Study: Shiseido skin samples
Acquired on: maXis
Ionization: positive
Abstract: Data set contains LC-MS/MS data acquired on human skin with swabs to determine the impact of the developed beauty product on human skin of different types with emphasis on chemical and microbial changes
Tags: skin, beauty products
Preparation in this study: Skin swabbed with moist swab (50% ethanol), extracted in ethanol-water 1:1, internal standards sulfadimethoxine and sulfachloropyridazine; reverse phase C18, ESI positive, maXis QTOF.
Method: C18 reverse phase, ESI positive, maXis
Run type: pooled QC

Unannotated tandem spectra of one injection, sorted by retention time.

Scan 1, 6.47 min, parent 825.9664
mz,intensity
228.9090,12
339.9055,12
355.9060,13
469.9155,10
485.0089,11
498.5355,14
577.7114,18
581.9531,13
604.2109,14
605.8273,11
615.2159,15
675.7369,11
689.1053,20
825.9658,100

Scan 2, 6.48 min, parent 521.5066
mz,intensity
320.9163,11
321.8477,13
321.9297,9
428.1293,11
428.7121,9
433.9795,11
451.4806,9
462.0814,11
468.7870,9
498.4963,24
507.4991,100
507.9874,14
508.0207,10
510.5184,16

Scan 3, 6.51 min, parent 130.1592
mz,intensity
112.9552,24
117.5230,37
130.1615,100

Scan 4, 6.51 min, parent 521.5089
mz,intensity
252.8775,27
308.8499,18
413.9453,15
453.9452,23
460.4892,18
484.0493,17
493.4687,18
498.4909,83
498.9918,24
499.1183,23
499.4993,15
507.4974,100
510.0027,30
519.0247,17

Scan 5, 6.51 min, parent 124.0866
mz,intensity
105.0012,15
106.9699,13
124.0887,100

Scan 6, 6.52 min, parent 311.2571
mz,intensity
83.0191,18
85.0984,32
127.1584,38
241.9392,22
266.8376,20
269.1385,18
274.9090,18
287.9052,19
292.9645,30
293.2002,18
302.9521,26
308.9080,19
309.2289,29
311.2606,100

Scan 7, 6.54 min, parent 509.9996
mz,intensity
259.9123,28
314.3388,36
366.8760,26
395.4861,28
445.9537,21
451.4920,23
463.2681,21
498.4848,22
498.5087,21
498.5874,30
498.9941,39
500.9308,21
507.5055,100
508.0146,21

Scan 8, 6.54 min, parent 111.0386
mz,intensity
79.0173,96
88.0025,100
88.9994,34
97.0363,46
97.9972,83
108.0181,62
109.0176,90

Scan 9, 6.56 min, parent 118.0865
mz,intensity
115.5419,12
118.0852,100

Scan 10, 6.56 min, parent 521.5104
mz,intensity
313.8700,30
318.9157,29
322.8712,20
329.8727,20
426.0819,33
437.8592,21
498.4930,100
499.4909,22
507.4907,44
508.0012,41
511.0303,25
516.4922,21
516.9885,19
519.4984,45

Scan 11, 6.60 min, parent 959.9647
mz,intensity
490.9049,5
561.7978,9
581.7279,5
675.8501,6
682.7453,6
720.9061,7
764.5797,7
806.7015,7
807.4114,6
851.0457,6
941.0278,5
957.9894,16
958.0546,6
959.9670,100

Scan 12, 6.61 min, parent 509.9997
mz,intensity
111.0446,32
225.9333,24
227.0007,20
281.8809,26
321.9270,25
345.2740,28
432.3302,25
468.9676,22
484.9102,23
498.4908,100
507.4656,29
507.5075,31
507.6715,38
507.9976,83

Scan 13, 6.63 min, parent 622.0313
mz,intensity
270.9920,7
292.9204,7
322.8347,8
329.9548,13
359.8604,7
365.8034,8
413.9811,7
477.9832,7
488.1272,8
509.2755,7
540.0227,12
560.0256,10
577.0334,7
622.0281,100

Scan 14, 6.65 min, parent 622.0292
mz,intensity
227.9979,8
245.9282,9
247.9920,9
291.9347,9
358.0899,9
399.3515,9
415.9861,8
416.9616,8
529.3621,10
533.9496,9
540.0026,17
542.7696,8
558.0530,8
622.0301,100

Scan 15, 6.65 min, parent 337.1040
mz,intensity
225.8801,10
255.8923,16
314.9275,18
335.1074,23
335.2200,17
337.1020,100

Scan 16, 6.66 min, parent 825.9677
mz,intensity
248.9120,9
271.9775,10
427.9433,10
429.9185,9
467.9257,9
511.7105,11
520.3011,12
581.9252,19
582.9296,9
592.7991,9
634.0628,9
693.9502,15
705.9458,8
825.9651,100

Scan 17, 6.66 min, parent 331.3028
mz,intensity
234.2013,28
241.8772,36
270.3398,4
288.8948,48
312.1442,26
313.1814,40
314.9294,33
329.2014,43
329.2335,32
329.2706,39
331.3014,100

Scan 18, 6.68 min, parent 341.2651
mz,intensity
239.1423,13
267.9161,24
281.2446,12
282.2560,18
291.9001,12
332.2632,16
339.2878,16
341.2646,100

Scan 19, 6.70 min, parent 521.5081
mz,intensity
189.9453,18
256.9478,22
299.9288,17
301.0776,16
358.9757,17
362.9200,16
368.8693,15
397.3365,18
399.8040,18
454.8091,17
490.7116,16
498.4981,40
507.4973,100
516.4999,29

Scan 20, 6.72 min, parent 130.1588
mz,intensity
112.9647,19
113.9630,4
130.1570,100

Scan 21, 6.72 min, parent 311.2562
mz,intensity
195.1751,99
242.9248,40
244.1345,100
253.2081,60
270.9214,73
272.8817,70
292.0082,89
292.2874,85
293.2005,72
294.0034,27
308.9116,54
309.3240,55

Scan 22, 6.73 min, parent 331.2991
mz,intensity
137.9971,24
163.1095,11
212.9265,94
261.8777,71
264.9869,63
307.9350,80
314.1005,45
320.6954,26
325.1350,100
329.1017,84
329.1329,51
329.2582,46

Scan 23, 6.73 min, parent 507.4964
mz,intensity
248.9203,34
263.9082,17
377.9167,31
405.9607,31
411.8702,29
442.4771,31
448.8101,36
449.9626,17
450.8158,17
453.3574,31
490.8163,19
498.0598,20
498.4980,68
507.4940,100

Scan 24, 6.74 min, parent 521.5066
mz,intensity
323.3026,21
342.9197,27
349.9128,28
408.3419,27
480.4785,23
483.8346,23
489.4942,24
498.4936,100
498.9920,29
500.9545,19
507.5022,94
507.9990,25
508.4979,33
518.9996,21

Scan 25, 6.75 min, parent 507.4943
mz,intensity
225.1717,22
284.1949,25
288.9174,20
310.9763,16
312.0207,22
333.8474,20
353.3687,19
355.8819,16
433.1818,12
453.9522,12
460.8273,22
490.9826,19
505.3425,13
507.4883,100

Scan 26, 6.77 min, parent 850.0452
mz,intensity
170.1143,39
175.0404,42
270.8777,37
564.8166,24
656.9949,24
672.6845,27
691.7258,39
695.0191,24
695.9931,41
739.1058,25
807.9909,100
819.9490,32
847.9940,26
850.0446,67

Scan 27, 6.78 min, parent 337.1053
mz,intensity
187.1436,9
221.1408,18
241.1617,16
290.9119,12
310.9201,26
316.8745,15
318.1830,7
335.2620,15
337.1081,100

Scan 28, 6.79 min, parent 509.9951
mz,intensity
150.9728,18
299.9371,13
365.9132,12
387.8491,13
388.8933,13
415.8513,17
428.7381,14
453.0046,12
498.4975,45
500.4915,13
500.9366,11
503.0707,13
507.5023,100
508.0009,11

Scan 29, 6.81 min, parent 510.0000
mz,intensity
166.1174,11
375.7884,13
395.1956,12
413.9277,13
442.4722,16
444.2855,15
454.7823,13
468.8365,13
480.4786,15
498.4883,26
498.6576,14
498.9995,20
507.4937,100
508.0064,17

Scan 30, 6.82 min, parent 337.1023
mz,intensity
183.1736,94
216.9917,37
299.9094,100
321.1214,80
332.2131,13

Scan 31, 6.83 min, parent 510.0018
mz,intensity
404.9911,25
428.8387,25
431.1404,25
442.4839,27
460.5088,26
476.8214,25
480.4848,29
484.1429,29
498.5020,100
498.9898,34
500.4994,24
504.2727,29
507.4905,63
507.9960,27

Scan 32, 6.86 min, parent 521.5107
mz,intensity
251.2322,14
292.1212,16
323.8470,18
350.4050,23
369.8880,19
451.4802,15
498.4883,26
499.5171,12
499.9891,15
500.4882,14
507.4924,100
517.0173,14
518.9926,17
519.4952,14

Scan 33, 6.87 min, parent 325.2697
mz,intensity
97.0987,79
152.1857,10
165.0014,77
225.1247,96
237.0910,54
247.8848,100
252.8672,93
283.2553,59
289.1415,75
295.0443,60
304.2929,51
306.8726,61
307.8878,92

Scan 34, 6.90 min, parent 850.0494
mz,intensity
236.9699,13
241.0237,14
309.1930,19
374.7988,14
480.8005,20
491.0248,16
563.9712,19
613.3137,15
634.6834,14
636.9431,15
642.6977,24
792.9530,20
808.0037,100
809.0115,14

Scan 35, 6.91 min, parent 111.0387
mz,intensity
76.9517,35
79.0147,21
88.0240,100
97.0267,21
98.9034,38

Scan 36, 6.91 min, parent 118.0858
mz,intensity
91.0522,7
99.9461,10
100.0254,16
118.0882,100

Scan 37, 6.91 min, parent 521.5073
mz,intensity
247.9075,13
278.1535,12
315.1469,17
330.9588,13
344.9450,17
436.8350,13
474.4089,21
476.8745,13
478.7822,17
498.4923,33
506.8152,12
507.5010,100
508.0162,38
519.5065,23

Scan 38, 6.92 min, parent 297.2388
mz,intensity
176.8984,19
187.0894,13
225.0093,18
230.8751,12
230.9322,14
255.0209,17
257.2103,9
291.0127,15
295.2204,20
297.2372,100

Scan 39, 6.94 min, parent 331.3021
mz,intensity
113.0739,80
135.0856,57
199.1432,41
235.1710,61
263.9185,100
288.2029,76
310.9149,76
313.2065,34
329.1505,36

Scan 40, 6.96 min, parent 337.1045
mz,intensity
125.0335,18
206.8819,9
263.1564,9
294.1192,12
304.2343,14
308.8976,4
319.2814,15
327.2782,2
335.3060,20
337.1039,100

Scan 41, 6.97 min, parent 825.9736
mz,intensity
248.9157,61
265.8923,60
285.8801,90
299.9326,88
431.9382,58
467.9181,100
469.7968,93
502.8619,60
509.7898,80
559.2577,58
578.7335,58
659.7612,60
693.9539,67
823.0189,99

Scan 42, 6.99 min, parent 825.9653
mz,intensity
189.1640,14
337.8945,24
389.8073,15
500.8468,13
581.9492,22
592.7206,12
608.2343,20
614.7532,20
655.8649,18
682.7130,16
713.7177,22
730.7189,12
738.0699,15
825.9679,100

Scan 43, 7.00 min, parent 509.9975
mz,intensity
180.9634,12
249.9261,17
321.9885,19
369.9236,8
423.5088,6
427.8309,10
444.8599,14
451.4915,21
453.9462,9
495.9480,4
498.5086,25
500.9872,18
507.2581,16
507.4924,100

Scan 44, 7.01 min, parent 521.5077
mz,intensity
253.9849,19
291.8864,18
292.9012,18
303.1876,21
335.2483,19
337.9428,17
349.8987,17
404.4911,25
454.9368,16
469.4830,18
481.3908,18
498.5003,100
506.8124,19
508.0148,35

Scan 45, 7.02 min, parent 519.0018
mz,intensity
112.9908,32
196.0918,39
247.2339,30
321.9413,34
362.9288,32
369.2477,31
384.9262,26
395.4803,66
428.8519,45
498.4859,100
499.0216,35
502.2950,32
507.4957,63
510.9957,39

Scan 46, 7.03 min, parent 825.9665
mz,intensity
247.8939,34
359.9557,23
367.3249,29
415.3682,24
537.8704,20
581.7296,28
581.9266,28
613.7385,21
634.7529,39
693.9445,36
747.6459,25
765.6646,23
787.6815,27
825.9606,100

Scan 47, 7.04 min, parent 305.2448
mz,intensity
115.1107,100
145.1240,73
189.0923,91
205.1851,77
223.0732,26
265.0102,46
286.7795,57
287.0460,62
289.2739,23

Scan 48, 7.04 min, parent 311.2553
mz,intensity
85.1004,85
113.1365,35
247.2056,49
253.2940,74
264.8965,63
269.1931,57
292.1882,100
301.8948,80

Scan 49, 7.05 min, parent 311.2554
mz,intensity
133.9794,12
158.9679,12
199.1054,10
227.1279,9
240.9371,16
260.8642,10
295.2050,11
309.1092,18
309.2052,10
311.2559,100

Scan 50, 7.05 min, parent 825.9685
mz,intensity
245.8918,25
261.9109,18
263.9042,22
337.9011,23
410.0083,25
448.9146,18
451.9159,18
497.3067,19
513.7615,17
581.9510,25
602.1982,26
668.2022,22
693.9406,47
825.9715,100

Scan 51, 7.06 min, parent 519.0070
mz,intensity
247.9370,27
272.8488,32
320.9234,28
339.9351,41
360.3641,25
376.1929,30
419.8322,31
462.8371,37
475.1607,24
480.4716,39
499.0517,40
499.1258,24
507.4998,100
509.4936,42

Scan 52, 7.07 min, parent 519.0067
mz,intensity
202.0630,23
229.9205,27
327.8689,25
350.8553,19
387.7827,20
415.9102,20
433.2141,29
478.8840,23
498.4976,24
498.6010,20
498.9198,28
499.5154,30
500.7795,23
507.5009,100

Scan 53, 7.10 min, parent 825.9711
mz,intensity
245.8920,14
265.8871,16
371.1193,15
372.2939,12
601.1873,17
605.3871,18
656.6747,14
674.2122,14
730.7086,14
737.7477,11
774.1509,19
777.6727,15
808.7134,18
825.9745,100

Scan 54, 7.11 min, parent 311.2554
mz,intensity
91.0539,18
163.9590,15
186.1015,25
243.8805,6
245.1000,18
273.8556,21
274.8446,19
301.8991,3
309.1743,13
311.2540,100

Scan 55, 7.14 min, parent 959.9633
mz,intensity
376.9069,69
722.9472,100
756.6779,57
789.9836,76
812.1600,56
817.6948,84
830.5901,61
834.6183,62
844.5698,83
874.6846,83
896.5906,48
906.6179,63
957.9825,98
958.0734,66

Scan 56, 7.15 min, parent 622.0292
mz,intensity
213.9230,7
245.9369,6
246.9268,5
268.9170,7
291.9967,6
370.8805,6
393.9711,14
413.9754,6
458.0122,6
478.0045,6
558.0146,5
567.2434,6
581.4711,5
622.0286,100

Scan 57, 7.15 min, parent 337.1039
mz,intensity
125.1008,26
206.9165,13
207.8353,9
207.8778,8
225.0557,26
249.0668,32
295.2034,19
319.1878,18
320.2045,23
335.1589,21
335.2579,19
337.1027,100

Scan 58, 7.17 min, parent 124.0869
mz,intensity
83.0851,8
124.0861,100

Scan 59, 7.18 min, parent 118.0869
mz,intensity
78.7218,2
79.3651,4
97.9508,12
118.0874,100

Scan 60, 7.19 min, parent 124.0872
mz,intensity
111.9904,20
124.0888,100

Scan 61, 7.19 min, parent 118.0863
mz,intensity
117.5295,18
118.0374,9
118.0870,100
118.1546,6

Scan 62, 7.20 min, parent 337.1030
mz,intensity
117.0914,29
335.2420,24
337.1048,100

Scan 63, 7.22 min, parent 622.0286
mz,intensity
233.0913,6
344.3583,8
350.9492,7
391.8420,5
396.9589,6
413.9737,11
415.9730,8
444.8240,5
475.9886,9
478.0001,10
540.0138,5
558.0142,6
570.8121,5
622.0316,100

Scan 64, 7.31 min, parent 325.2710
mz,intensity
181.1535,20
239.1053,22
254.8495,16
261.2392,17
290.9054,13
291.8889,17
297.0968,19
298.8891,15
312.1798,22
323.2168,19
323.2664,18
325.2742,100

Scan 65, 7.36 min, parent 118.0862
mz,intensity
115.5059,19
118.0846,100

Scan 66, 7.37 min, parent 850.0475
mz,intensity
177.1120,12
311.0532,17
523.9487,15
563.9839,16
583.9763,17
594.7599,19
681.5896,14
742.6585,11
778.6690,10
807.9980,100
825.5530,13
847.9352,27
848.0167,22
850.0521,52

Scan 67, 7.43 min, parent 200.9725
mz,intensity
115.9599,79
159.0793,100

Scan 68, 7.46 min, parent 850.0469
mz,intensity
175.1367,14
276.9677,12
408.8113,15
423.9534,13
522.7968,10
560.7567,16
560.8035,20
565.9442,14
658.6743,16
675.9987,10
695.9686,14
807.9886,100
847.9576,14
850.0551,30

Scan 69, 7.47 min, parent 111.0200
mz,intensity
74.9375,41
79.0173,78
88.0233,100
93.0721,30
97.0107,61
97.0349,56
99.9497,31
100.0335,12
106.0173,70
108.9649,13
111.0203,64

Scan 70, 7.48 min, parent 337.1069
mz,intensity
218.1837,29
303.2120,22
335.2561,23
337.1113,100

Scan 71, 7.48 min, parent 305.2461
mz,intensity
192.0129,73
259.1153,100
269.2692,90
286.2827,25

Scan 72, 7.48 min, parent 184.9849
mz,intensity
114.9539,32
143.0797,26
143.9590,33
161.9711,100
174.9487,47
174.9865,38
179.9740,21

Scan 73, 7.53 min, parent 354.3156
mz,intensity
131.0899,25
141.1596,24
196.8641,22
216.0419,4
270.8950,34
288.9224,19
297.2332,15
313.2960,29
314.2877,23
331.2996,100
332.3091,43
354.3116,38

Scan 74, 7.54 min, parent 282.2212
mz,intensity
109.1005,8
181.1594,10
185.1468,7
200.1647,7
202.0878,8
263.9095,9
265.0291,7
282.2209,100

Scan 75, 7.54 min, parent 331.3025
mz,intensity
93.0353,13
117.0709,28
133.0843,16
217.0336,18
295.2775,12
308.8634,18
313.2922,14
313.3169,12
314.3079,19
329.2021,20
331.3003,100

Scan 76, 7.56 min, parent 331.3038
mz,intensity
77.0052,18
117.0687,19
125.0554,21
135.0845,36
219.9126,14
265.8989,15
273.8820,12
274.1166,17
303.2753,13
313.2909,9
329.1555,11
329.1917,13
329.2401,16
331.3057,100

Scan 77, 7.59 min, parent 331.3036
mz,intensity
85.1013,8
95.0110,14
131.0925,10
147.0775,12
149.0612,13
151.0492,8
175.0379,10
211.0244,8
296.9008,6
312.2310,6
316.1255,8
329.1940,8
329.2878,6
331.3042,100

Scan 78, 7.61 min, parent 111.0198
mz,intensity
89.0006,50
97.0092,92
97.0279,76
98.9602,60
106.0157,64
109.0212,100

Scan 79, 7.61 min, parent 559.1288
mz,intensity
225.8561,2
240.9200,6
311.1476,4
373.0937,4
388.2722,4
399.8353,3
446.8509,5
525.2252,5
542.9371,3
557.0211,3
557.1408,1
559.1306,100

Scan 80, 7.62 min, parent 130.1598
mz,intensity
99.5118,29
130.1597,100

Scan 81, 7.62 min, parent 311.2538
mz,intensity
158.9625,11
183.2112,8
241.9645,13
267.1288,11
284.8452,9
287.2621,6
293.2490,11
309.2075,8
311.2551,100

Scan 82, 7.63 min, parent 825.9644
mz,intensity
123.1432,12
175.1234,10
195.0075,16
265.8955,10
358.8829,10
375.9212,11
469.9249,17
502.7652,12
581.9393,12
639.0077,10
693.9544,11
764.6351,13
821.9911,9
825.9686,100

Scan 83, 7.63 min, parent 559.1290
mz,intensity
222.9049,2
229.0248,3
268.9991,2
285.0033,3
349.0139,2
357.0789,3
372.1072,2
373.0453,2
373.0936,7
414.2507,3
463.4833,2
472.7636,3
556.4346,2
559.1323,100

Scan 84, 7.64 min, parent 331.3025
mz,intensity
123.9407,100
149.1435,80
199.1714,39
280.0400,50
329.1579,56
329.2314,14

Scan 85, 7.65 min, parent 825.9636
mz,intensity
117.0908,9
313.2093,9
337.9057,11
386.9406,16
434.8118,9
458.0105,10
581.9306,11
581.9584,10
661.0604,13
693.9395,8
744.1494,11
823.0137,8
823.5798,11
825.9731,100

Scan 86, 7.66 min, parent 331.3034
mz,intensity
80.9528,22
129.0775,21
132.0895,29
164.1179,26
180.9238,22
272.8425,23
290.2520,24
313.2078,5
315.3058,19
329.1857,29
329.2255,39
331.3038,100

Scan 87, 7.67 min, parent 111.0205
mz,intensity
99.9940,100
100.9406,20

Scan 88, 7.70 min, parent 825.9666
mz,intensity
173.1813,14
247.9339,13
309.2509,8
356.8956,9
383.7955,10
472.9339,9
498.7969,14
581.9277,26
607.3303,11
621.9966,11
637.4132,11
655.6729,11
746.4029,14
825.9561,100

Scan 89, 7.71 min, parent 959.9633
mz,intensity
201.0726,88
352.8471,72
480.6912,56
581.9318,53
613.7686,79
674.8980,48
678.9656,60
724.6334,57
784.4272,42
851.5646,100
886.1541,32
912.9396,57
958.0089,81
958.0886,36

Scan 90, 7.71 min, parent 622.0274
mz,intensity
289.9411,10
300.8171,9
312.9482,16
337.3793,10
353.9429,12
397.2461,10
409.7545,11
429.2164,9
455.9802,10
466.7673,11
540.0116,12
558.0436,11
615.6837,10
622.0364,100

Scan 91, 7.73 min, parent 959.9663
mz,intensity
267.2242,13
434.7134,12
464.0058,11
495.7224,16
551.9424,11
569.0323,12
639.7133,9
734.6539,13
816.9013,11
880.2632,14
924.5993,11
933.8956,9
958.0111,19
959.9680,100
